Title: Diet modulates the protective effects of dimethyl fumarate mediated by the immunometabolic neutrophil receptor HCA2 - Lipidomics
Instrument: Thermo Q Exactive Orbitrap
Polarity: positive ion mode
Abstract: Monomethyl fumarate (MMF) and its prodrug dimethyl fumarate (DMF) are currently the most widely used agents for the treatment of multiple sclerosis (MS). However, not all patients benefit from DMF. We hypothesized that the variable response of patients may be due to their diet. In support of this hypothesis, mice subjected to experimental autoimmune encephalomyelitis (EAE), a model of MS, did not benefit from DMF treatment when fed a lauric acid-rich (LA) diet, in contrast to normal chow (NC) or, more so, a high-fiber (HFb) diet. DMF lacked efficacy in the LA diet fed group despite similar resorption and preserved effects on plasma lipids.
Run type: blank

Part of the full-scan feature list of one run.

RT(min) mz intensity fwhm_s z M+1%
21.94 733.724 3.9e4 32 - -
21.99 371.241 4.3e4 257 - -
21.99 968.727 4.0e4 16 - -
21.99 918.815 3.9e4 286 - -
21.99 543.118 3.7e4 622 - -
21.99 831.861 3.5e4 26 - -
21.99 486.919 3.4e4 395 - -
22.01 1049.137 4.0e4 247 - -
22.01 1038.021 3.9e4 109 - -
22.01 589.537 3.6e4 185 - -
22.03 841.820 5.1e4 44 - -
22.03 594.573 3.7e4 198 - -
22.05 898.940 4.7e4 125 - -
22.05 922.749 3.4e4 36 - -
22.07 852.912 3.6e4 43 - -
22.07 951.989 3.3e4 15 - -
22.07 871.917 3.3e4 89 - -
22.07 799.790 3.0e4 14 - -
22.10 758.223 4.6e4 881 1 67
22.10 940.952 4.3e4 132 - -
22.10 611.105 3.8e4 744 - -
22.10 566.542 3.3e4 283 - -
22.10 910.981 3.0e4 78 - -
22.12 888.913 3.3e4 59 - -
22.12 761.757 3.0e4 18 - -
22.17 972.941 3.8e4 36 - -
22.19 1001.933 3.0e4 14 - -
22.19 611.186 2.8e4 640 - -
22.21 830.840 4.3e4 30 - -
22.21 966.972 3.3e4 11 - -
22.21 709.827 3.2e4 308 - -
22.21 924.963 2.8e4 23 - -
22.21 505.864 2.6e4 27 - -
22.23 774.774 3.5e4 7 - -
22.23 948.971 2.9e4 48 - -
22.23 357.147 2.6e4 676 - -
22.26 1014.941 4.6e4 11 1 63
22.26 549.524 2.5e4 15 - -
22.28 786.760 2.8e4 12 - -
22.28 570.460 2.4e4 20 - -
22.28 953.000 2.3e4 7 - -
22.30 394.347 3.1e4 647 - -
22.30 645.600 3.0e4 128 - -
22.30 898.870 2.6e4 16 - -
22.30 815.845 2.5e4 8 - -
22.33 853.915 2.9e4 31 - -
22.33 1086.082 2.5e4 62 - -
22.33 1069.074 2.5e4 19 - -
22.33 921.941 2.3e4 23 - -
22.33 1077.167 2.2e4 11 - -
22.33 782.725 2.0e4 8 - -
22.35 930.779 2.7e4 10 - -
22.37 1009.987 4.4e4 107 - -
22.37 546.833 3.1e4 282 - -
22.37 622.605 2.5e4 246 - -
22.37 991.809 2.5e4 12 - -
22.37 759.740 2.2e4 14 - -
22.42 1000.972 3.3e4 44 - -
22.42 949.973 2.9e4 18 - -
22.42 967.046 2.8e4 14 - -
22.42 655.855 2.7e4 228 - -
22.42 587.867 2.2e4 11 - -
22.44 448.918 2.0e4 8 - -
22.46 925.968 5.1e4 220 - -
22.46 1044.060 4.0e4 129 - -
22.46 910.904 3.9e4 108 - -
22.46 617.569 3.1e4 246 - -
22.46 340.158 2.9e4 517 - -
22.46 855.745 2.6e4 19 - -
22.46 337.076 2.3e4 24 - -
22.46 1167.221 2.3e4 7 - -
22.46 1182.213 2.2e4 12 - -
22.48 614.821 3.2e4 390 - -
22.48 628.837 3.1e4 26 - -
22.48 580.519 2.9e4 56 - -
22.48 1024.790 2.8e4 29 - -
22.48 783.795 2.7e4 16 - -
22.48 650.637 2.6e4 12 - -
22.48 556.945 2.2e4 16 - -
22.48 407.335 2.0e4 11 - -
22.50 1042.973 3.7e4 12 - -
22.50 859.819 3.2e4 289 - -
22.50 598.850 2.5e4 134 - -
22.50 1023.029 2.2e4 11 - -
22.53 1050.141 3.1e4 232 - -
22.53 943.924 2.9e4 53 - -
22.53 1021.915 2.5e4 8 - -
22.53 1141.799 2.0e4 12 - -
22.55 930.779 2.9e4 142 - -
22.57 882.871 2.9e4 42 - -
22.57 1043.979 2.5e4 7 - -
22.59 995.900 4.1e4 16 1 77
22.59 1002.986 2.3e4 9 - -
22.59 619.529 2.0e4 13 - -
22.61 1050.060 2.4e4 56 - -
22.64 999.966 5.0e4 16 - -
22.64 1030.972 3.5e4 15 - -
22.64 937.936 3.4e4 86 - -
22.64 883.057 2.3e4 16 - -
22.64 1030.823 2.1e4 13 - -
22.66 1004.959 5.0e4 20 1 75
22.66 984.902 3.3e4 12 - -
22.66 1022.029 2.9e4 28 - -
22.66 828.896 2.8e4 72 - -
22.66 1007.049 2.5e4 20 - -
22.66 371.316 2.4e4 24 - -
22.66 919.816 2.4e4 35 - -
22.66 843.834 2.3e4 20 - -
22.66 635.881 2.0e4 13 - -
22.68 951.989 2.9e4 94 - -
22.68 339.346 2.7e4 404 - -
22.68 1077.168 2.5e4 16 - -
22.68 977.001 2.5e4 21 - -
22.68 924.961 2.4e4 13 - -
22.68 939.016 2.3e4 21 - -
22.68 399.348 2.1e4 11 - -
22.73 1058.050 3.5e4 79 - -
22.73 982.960 3.4e4 72 - -
22.73 682.810 3.4e4 387 - -
22.73 1029.008 3.1e4 71 - -
22.73 526.433 2.4e4 11 - -
22.73 950.983 2.2e4 23 - -
22.73 721.580 2.2e4 32 - -
22.73 995.003 2.1e4 9 3 113
22.75 696.825 3.7e4 281 - -
22.75 832.801 3.3e4 325 - -
22.75 1031.981 3.3e4 13 - -
22.75 979.808 2.6e4 32 - -
22.75 927.985 2.3e4 17 - -
22.77 870.858 4.1e4 304 - -
22.77 507.461 3.0e4 36 - -
22.77 952.998 2.4e4 33 - -
22.77 920.315 2.1e4 15 - -
22.79 997.017 3.7e4 175 - -
22.79 690.881 3.4e4 394 - -
22.79 900.787 2.7e4 9 - -
22.81 1071.006 2.8e4 7 - -
22.81 1019.978 2.5e4 8 - -
22.81 941.924 2.4e4 51 - -
22.81 1076.994 2.1e4 11 - -
22.83 1044.990 3.8e4 12 - -
22.83 764.812 3.3e4 386 - -
22.83 938.937 3.0e4 63 - -
22.83 1010.066 2.6e4 115 - -
22.83 1112.101 2.6e4 140 - -
22.83 1048.784 2.2e4 9 - -
22.86 982.032 3.6e4 187 - -
22.86 1039.028 3.4e4 56 - -
22.86 1096.045 2.7e4 60 - -
22.86 568.922 2.6e4 28 - -
22.86 1068.016 2.5e4 24 - -
22.86 972.957 2.4e4 28 - -
22.86 967.046 2.4e4 16 - -
22.86 511.492 2.3e4 19 - -
22.86 944.930 2.0e4 15 - -
22.88 944.974 3.3e4 94 - -
22.88 973.009 2.8e4 114 - -
22.88 1095.043 2.4e4 32 - -
22.88 994.816 2.1e4 12 - -
22.88 482.448 2.1e4 13 - -
22.88 949.974 2.1e4 32 - -
22.88 1124.133 2.1e4 15 - -
22.90 1099.120 5.3e4 196 1 45
22.90 857.890 4.7e4 30 - -
22.90 1018.976 3.2e4 11 - -
22.90 923.954 2.9e4 142 - -
22.90 966.969 2.6e4 64 - -
22.90 1078.171 2.5e4 49 - -
22.90 385.179 2.5e4 23 - -
22.90 980.022 2.4e4 28 - -
22.90 701.663 2.1e4 29 - -
22.90 513.922 2.1e4 10 - -
22.90 1060.011 2.1e4 10 - -
22.90 489.146 1.8e4 12 - -
22.93 870.908 4.0e4 106 - -
22.93 665.463 3.4e4 245 - -
22.93 750.798 2.9e4 345 - -
22.93 981.030 2.9e4 34 - -
22.93 939.014 2.9e4 55 - -
22.93 1033.058 2.8e4 49 - -
22.93 1078.094 2.8e4 28 - -
22.93 1140.132 2.6e4 9 - -
22.93 766.810 2.3e4 27 - -
22.93 436.898 2.3e4 89 - -
22.93 337.075 2.2e4 28 - -
22.93 1000.980 2.0e4 12 - -
22.93 1080.105 1.9e4 12 - -
22.95 925.920 2.9e4 74 - -
22.95 1020.796 2.6e4 8 - -
22.97 371.316 2.4e4 210 - -
22.97 1031.017 2.0e4 13 - -
23.02 1024.044 4.1e4 201 - -
23.02 897.074 2.2e4 9 - -
23.02 693.621 2.2e4 15 - -
23.02 1163.095 2.0e4 5 - -
23.02 760.223 1.8e4 7 - -
23.04 1068.071 4.2e4 177 1 78
23.04 897.885 3.9e4 114 - -
23.04 490.427 3.2e4 707 - -
23.04 505.443 2.9e4 182 - -
23.04 570.459 2.6e4 715 - -
23.04 1124.078 2.5e4 35 - -
23.04 505.864 2.4e4 25 - -
23.06 1006.975 4.8e4 16 1 81
23.06 965.967 3.8e4 62 - -
23.08 962.834 3.5e4 446 - -
23.08 1025.048 2.6e4 149 - -
23.08 747.888 2.2e4 78 - -
23.08 989.838 2.0e4 19 - -
23.10 587.867 2.0e4 32 - -
23.13 953.951 2.6e4 27 - -
23.13 482.448 2.1e4 18 - -
23.15 1020.797 2.3e4 18 - -
23.15 969.955 2.2e4 20 - -
23.17 1006.833 3.8e4 699 - -
23.17 843.833 2.0e4 28 - -
23.19 925.898 2.4e4 12 - -
23.21 993.997 3.3e4 87 - -
23.21 1072.093 3.0e4 131 - -
23.21 955.004 2.1e4 16 - -
23.21 568.922 2.0e4 145 - -
23.24 1096.103 3.0e4 200 1 74
23.24 1250.756 2.8e4 11 - -
23.24 1155.185 2.6e4 49 - -
23.24 1098.812 2.5e4 9 - -
23.24 1104.015 2.4e4 27 - -
23.24 1053.078 2.2e4 15 - -
23.24 1009.810 1.9e4 15 - -
23.26 1066.054 3.2e4 95 - -
23.26 1123.076 2.5e4 49 - -
23.26 926.831 2.1e4 32 - -
23.26 489.146 2.1e4 22 - -
23.26 1274.800 2.1e4 19 - -
23.26 1087.023 2.0e4 12 - -
23.26 617.515 2.0e4 26 - -
23.28 896.884 3.1e4 71 - -
23.28 1036.009 2.8e4 12 - -
23.28 967.045 2.7e4 62 - -
23.28 1124.138 2.2e4 19 - -
23.28 931.783 2.1e4 11 - -
23.28 851.790 2.0e4 24 - -
23.28 886.770 2.0e4 16 - -
23.30 1008.053 2.4e4 14 - -
23.30 878.818 2.3e4 99 - -
23.30 766.810 2.1e4 32 - -
23.30 1246.768 1.9e4 14 - -
23.33 1086.082 2.4e4 32 - -
23.33 1077.801 1.8e4 11 - -
23.35 933.796 2.6e4 36 - -
23.35 919.816 2.4e4 48 - -
23.35 979.015 2.0e4 18 - -
23.35 829.729 1.9e4 14 - -
23.35 399.348 1.9e4 16 - -
23.37 1035.006 3.2e4 12 - -
23.37 721.580 2.1e4 56 - -
23.37 1074.822 2.0e4 8 - -
23.39 758.869 3.6e4 398 - -
23.39 897.073 2.3e4 24 - -
23.39 794.726 2.3e4 36 - -
23.39 1236.204 1.9e4 15 - -
23.39 1127.780 1.8e4 15 - -
23.42 926.972 3.1e4 172 - -
23.42 911.815 2.2e4 12 - -
23.42 650.637 2.0e4 15 - -
23.42 946.771 1.9e4 14 - -
23.42 684.807 1.9e4 14 - -
23.42 1049.765 1.8e4 8 - -
23.44 827.713 2.6e4 253 - -
23.46 923.768 3.9e4 325 - -
23.46 448.918 2.3e4 12 - -
23.46 567.555 2.1e4 14 - -
23.49 409.368 3.4e4 307 - -
23.49 587.917 2.2e4 12 - -
23.51 887.909 2.2e4 5 - -
23.51 882.764 2.0e4 23 - -
23.53 922.759 2.6e4 66 - -
23.53 422.883 2.4e4 399 - -
23.53 995.336 2.0e4 14 - -
23.53 802.871 2.0e4 30 - -
23.53 1067.061 1.9e4 10 - -
23.55 643.530 2.5e4 445 - -
23.55 505.864 2.4e4 116 - -
23.55 852.803 2.1e4 18 - -
23.55 1097.110 2.1e4 16 - -
23.55 499.906 2.0e4 34 - -
23.55 507.497 2.0e4 15 - -
23.55 995.077 1.9e4 9 - -
23.55 482.448 1.7e4 15 - -
23.58 1049.019 3.0e4 18 - -
23.58 1039.026 2.5e4 31 - -
23.58 895.921 2.1e4 53 - -
23.58 815.878 2.1e4 34 - -
23.58 617.515 2.0e4 8 - -
23.58 818.867 1.9e4 18 - -
23.58 801.697 1.9e4 5 - -
23.60 953.929 3.3e4 11 1 86
23.60 1167.220 2.9e4 383 - -
23.60 1098.813 2.3e4 20 - -
23.60 948.969 2.2e4 7 1 96
23.60 1064.035 2.1e4 8 - -
23.60 507.460 2.0e4 20 - -
23.62 516.905 3.1e4 873 - -
23.62 760.223 1.8e4 8 - -
23.64 900.791 3.2e4 47 - -
23.64 1195.252 2.7e4 79 - -
23.64 955.003 1.8e4 16 - -
23.64 1019.036 1.7e4 7 - -
23.67 1110.154 5.2e4 371 - -
23.67 828.895 2.5e4 226 - -
23.67 1063.037 2.2e4 11 - -
23.67 924.773 1.9e4 20 - -
23.69 515.892 4.8e4 882 - -
23.69 913.790 2.0e4 18 - -
23.69 1078.171 2.0e4 20 - -
23.69 1009.009 1.9e4 8 - -
23.71 979.810 2.5e4 43 - -
23.71 1062.807 2.3e4 15 - -
23.71 970.774 2.2e4 19 - -
23.71 1246.769 2.2e4 17 - -
23.71 881.835 2.2e4 16 - -
23.71 1131.768 2.1e4 17 - -
23.71 399.348 2.0e4 12 - -
23.71 829.085 2.0e4 45 - -
23.71 1088.781 1.9e4 5 - -
23.71 1077.799 1.9e4 11 - -
23.71 625.122 1.9e4 62 - -
23.71 489.146 1.8e4 12 - -
23.71 966.782 1.8e4 25 - -
23.73 927.804 3.8e4 283 - -
23.73 1022.027 2.8e4 28 1 94
23.73 1053.079 2.2e4 23 - -
23.73 1100.125 2.1e4 77 - -
23.73 953.951 2.0e4 27 - -
23.73 733.726 1.9e4 28 - -
23.76 1183.214 2.0e4 14 - -
23.76 980.021 2.0e4 34 - -
23.76 790.853 1.9e4 16 - -
23.80 927.979 2.4e4 57 - -
23.80 521.493 1.8e4 5 - -
23.84 447.904 4.8e4 867 - -
23.84 994.337 1.6e4 7 - -
23.89 818.866 2.2e4 10 - -
23.89 1078.173 2.2e4 53 - -
23.89 1104.746 2.0e4 16 - -
23.91 1194.248 3.2e4 420 - -
23.91 1056.047 2.5e4 43 - -
23.91 619.529 2.2e4 24 - -
23.91 482.407 1.9e4 86 - -
23.91 920.315 1.8e4 23 - -
23.93 301.142 2.1e4 19 - -
23.93 1038.099 1.7e4 14 - -
23.96 886.771 2.4e4 156 - -
23.96 766.810 1.9e4 15 - -
23.96 493.462 1.9e4 35 - -
23.96 431.918 1.7e4 15 - -
23.98 1111.158 4.5e4 337 - -
23.98 744.854 3.6e4 675 - -
23.98 628.837 2.5e4 162 - -
23.98 692.919 2.4e4 26 - -
23.98 526.433 2.3e4 264 - -
23.98 994.337 2.2e4 34 - -
23.98 983.035 1.8e4 10 - -
24.00 820.741 1.8e4 14 - -
24.03 1127.153 3.7e4 208 - -
24.03 981.958 2.7e4 11 - -
24.03 1124.136 2.2e4 72 - -
24.03 760.907 2.1e4 20 - -
24.03 614.486 2.1e4 37 - -
24.03 600.469 1.9e4 19 - -
24.03 911.816 1.9e4 12 - -
24.03 979.811 1.9e4 16 - -
24.03 650.636 1.9e4 16 - -
24.03 705.585 1.8e4 12 - -
24.03 1105.023 1.7e4 12 - -
24.05 560.849 2.1e4 37 - -
24.05 995.077 2.1e4 34 - -
24.05 489.146 2.0e4 18 - -
24.05 829.729 1.8e4 29 - -
24.05 996.335 1.7e4 8 - -
24.07 1074.823 3.2e4 263 - -
24.07 885.921 2.2e4 25 - -
24.07 678.630 2.0e4 12 - -
24.07 1098.813 1.9e4 12 - -
24.07 535.529 1.9e4 18 - -
24.07 551.505 1.8e4 15 - -
24.10 1050.059 2.0e4 31 - -
24.10 954.842 1.8e4 19 - -
24.12 507.461 1.7e4 11 - -
24.12 855.745 1.6e4 19 - -
24.12 746.770 1.6e4 12 - -
24.14 845.804 2.8e4 598 - -
24.14 884.822 2.1e4 8 - -
24.14 684.807 2.0e4 19 - -
24.14 836.771 1.9e4 19 - -
24.16 310.236 3.1e4 286 - -
24.16 1155.184 2.8e4 159 - -
24.16 829.860 2.5e4 48 - -
24.16 954.999 2.2e4 18 - -
24.16 843.834 1.8e4 19 - -
24.18 1183.216 1.8e4 18 - -
